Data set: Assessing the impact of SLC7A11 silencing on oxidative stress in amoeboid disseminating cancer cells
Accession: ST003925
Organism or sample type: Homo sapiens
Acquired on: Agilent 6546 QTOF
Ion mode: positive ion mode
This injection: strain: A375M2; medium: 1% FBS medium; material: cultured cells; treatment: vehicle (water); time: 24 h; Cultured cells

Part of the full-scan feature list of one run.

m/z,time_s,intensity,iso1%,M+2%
168.065,486,7.5e3,-,-
610.806,486,7.5e3,-,-
386.000,486,6.2e3,-,-
106.065,486,6.1e3,-,-
174.148,487,1.2e4,-,-
231.083,488,2.1e4,-,-
129.138,488,1.6e4,-,-
328.270,488,1.3e4,-,-
182.104,488,9.4e3,-,-
246.132,488,6.6e3,-,-
515.237,488,6.4e3,-,-
768.533,489,1.2e4,56,-
261.089,489,1.1e4,-,-
529.381,489,9.3e3,-,-
277.124,489,7.3e3,-,-
385.268,489,6.1e3,-,-
156.101,489,6.0e3,-,-
552.856,489,5.7e3,-,-
258.072,490,3.3e4,-,-
456.008,490,3.2e4,16,-
124.075,490,2.7e4,-,-
128.001,490,2.5e4,-,-
653.138,490,2.4e4,-,-
609.990,490,2.0e4,-,-
420.039,490,1.9e4,-,-
224.088,490,1.8e4,-,-
440.043,490,1.8e4,-,-
418.050,490,1.6e4,-,-
471.975,490,1.4e4,-,-
631.970,490,1.4e4,-,-
675.117,490,1.2e4,-,-
462.025,490,1.1e4,-,-
142.085,490,1.0e4,-,-
499.156,490,9.7e3,-,-
477.991,490,9.6e3,-,-
116.033,490,9.5e3,-,-
418.061,490,9.4e3,-,-
505.172,490,8.4e3,-,-
653.953,490,8.3e3,-,-
160.096,490,7.5e3,-,-
